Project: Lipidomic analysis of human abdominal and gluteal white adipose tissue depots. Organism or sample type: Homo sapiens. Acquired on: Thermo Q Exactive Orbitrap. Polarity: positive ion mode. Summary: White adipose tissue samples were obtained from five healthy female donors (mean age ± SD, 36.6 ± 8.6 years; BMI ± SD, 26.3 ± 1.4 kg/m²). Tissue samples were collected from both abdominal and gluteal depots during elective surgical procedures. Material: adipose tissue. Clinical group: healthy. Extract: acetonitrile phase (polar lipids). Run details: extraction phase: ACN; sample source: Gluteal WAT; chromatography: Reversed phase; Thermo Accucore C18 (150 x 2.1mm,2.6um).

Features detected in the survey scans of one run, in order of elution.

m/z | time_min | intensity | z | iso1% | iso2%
921.6802 | 10.80 | 1.0e5 | - | - | -
336.3110 | 10.80 | 8.9e4 | - | - | -
856.5835 | 10.84 | 4.7e5 | 1 | 46 | -
856.5065 | 10.84 | 4.4e5 | 1 | 39 | -
685.4897 | 10.84 | 2.8e5 | - | - | -
502.3752 | 10.84 | 1.5e5 | - | - | -
806.6058 | 10.84 | 1.4e5 | - | - | -
571.4614 | 10.84 | 1.3e5 | - | - | -
396.3678 | 10.84 | 1.2e5 | - | - | -
593.9449 | 10.84 | 1.2e5 | - | - | -
640.3939 | 10.84 | 1.2e5 | - | - | -
1045.6519 | 10.89 | 1.4e5 | - | - | -
505.3907 | 10.89 | 1.1e5 | - | - | -
268.2121 | 10.89 | 1.1e5 | - | - | -
363.2939 | 10.89 | 8.9e4 | - | - | -
582.5105 | 10.93 | 2.2e5 | - | - | -
547.4727 | 10.93 | 2.1e5 | - | - | -
379.9171 | 10.93 | 1.3e5 | - | - | -
515.8922 | 10.93 | 1.2e5 | - | - | -
613.4812 | 10.98 | 3.7e5 | - | - | -
587.4658 | 10.98 | 3.6e5 | - | - | -
608.5256 | 10.98 | 3.1e5 | - | - | -
368.8830 | 10.98 | 1.2e5 | - | - | -
294.2408 | 10.98 | 1.0e5 | - | - | -
265.1801 | 10.98 | 8.9e4 | - | - | -
770.5113 | 11.02 | 5.5e5 | 1 | 47 | -
838.6266 | 11.02 | 4.6e5 | 1 | 40 | -
834.5595 | 11.02 | 3.9e5 | 1 | 39 | -
358.2010 | 11.02 | 1.4e5 | - | - | -
417.3013 | 11.02 | 1.2e5 | - | - | -
309.2057 | 11.02 | 1.1e5 | - | - | -
916.7256 | 11.02 | 1.1e5 | - | - | -
634.8765 | 11.02 | 9.0e4 | - | - | -
521.6579 | 11.02 | 8.3e4 | - | - | -
812.4787 | 11.06 | 5.0e5 | - | - | -
730.5385 | 11.06 | 2.6e5 | 1 | 55 | -
880.4660 | 11.06 | 2.3e5 | - | - | -
537.3567 | 11.06 | 1.2e5 | - | - | -
824.5571 | 11.11 | 5.6e5 | - | - | -
893.5646 | 11.11 | 2.8e5 | - | - | -
787.6790 | 11.11 | 1.8e5 | - | - | -
787.0697 | 11.11 | 1.6e5 | - | - | -
774.0639 | 11.11 | 1.3e5 | - | - | -
433.3321 | 11.11 | 9.2e4 | - | - | -
550.2179 | 11.15 | 4.7e5 | 1 | 50 | -
1072.3096 | 11.15 | 4.5e5 | - | - | -
1074.3102 | 11.15 | 3.6e5 | - | - | -
775.0723 | 11.15 | 2.7e5 | - | - | -
820.5807 | 11.15 | 2.6e5 | - | - | -
902.5189 | 11.15 | 2.5e5 | - | - | -
880.5365 | 11.15 | 2.3e5 | - | - | -
782.0602 | 11.15 | 2.1e5 | - | - | -
598.5047 | 11.15 | 1.6e5 | - | - | -
656.5477 | 11.15 | 1.1e5 | - | - | -
273.1851 | 11.15 | 7.5e4 | - | - | -
797.0830 | 11.20 | 5.8e5 | - | - | -
783.6366 | 11.20 | 3.1e5 | 1 | 48 | -
817.0623 | 11.20 | 2.7e5 | - | - | -
986.5294 | 11.20 | 2.6e5 | 1 | 83 | -
908.5158 | 11.20 | 2.0e5 | - | - | -
935.5311 | 11.20 | 1.6e5 | - | - | -
1054.5187 | 11.20 | 1.5e5 | - | - | -
634.5416 | 11.24 | 2.7e5 | - | - | -
917.5602 | 11.24 | 2.5e5 | - | - | -
759.0730 | 11.24 | 2.5e5 | - | - | -
968.5583 | 11.24 | 2.1e5 | - | - | -
719.6085 | 11.24 | 1.6e5 | - | - | -
890.5411 | 11.24 | 1.4e5 | - | - | -
363.2284 | 11.24 | 1.0e5 | - | - | -
924.4955 | 11.24 | 8.9e4 | - | - | -
626.5371 | 11.24 | 8.8e4 | - | - | -
809.6509 | 11.28 | 4.1e5 | - | - | -
858.5988 | 11.28 | 2.8e5 | 1 | 55 | -
796.5246 | 11.28 | 1.3e5 | - | - | -
735.5061 | 11.28 | 1.3e5 | - | - | -
758.6020 | 11.33 | 5.0e5 | 1 | 46 | -
520.5095 | 11.37 | 4.9e5 | 1 | 39 | -
768.0795 | 11.37 | 1.9e5 | - | - | -
639.4968 | 11.37 | 1.5e5 | - | - | -
586.5037 | 11.37 | 1.2e5 | - | - | -
439.3157 | 11.42 | 1.1e5 | - | - | -
782.6045 | 11.46 | 5.7e5 | 1 | 47 | -
819.6105 | 11.46 | 3.1e5 | - | - | -
736.5290 | 11.46 | 2.3e5 | - | - | -
804.5843 | 11.46 | 1.3e5 | - | - | -
565.3889 | 11.46 | 8.9e4 | - | - | -
553.3913 | 11.46 | 8.9e4 | - | - | -
474.3800 | 11.46 | 7.8e4 | - | - | -
762.5032 | 11.50 | 3.6e5 | 1 | 37 | -
821.0866 | 11.50 | 2.3e5 | 2 | 115 | -
1012.5432 | 11.50 | 1.8e5 | - | - | -
892.5356 | 11.50 | 1.7e5 | - | - | -
781.0867 | 11.50 | 1.6e5 | - | - | -
1080.5311 | 11.50 | 1.2e5 | - | - | -
830.4930 | 11.50 | 1.2e5 | - | - | -
659.4828 | 11.50 | 1.1e5 | - | - | -
285.2066 | 11.50 | 9.8e4 | - | - | -
328.2486 | 11.50 | 8.3e4 | - | - | -
944.5598 | 11.55 | 5.5e5 | 1 | 51 | -
866.5399 | 11.55 | 4.4e5 | - | - | -
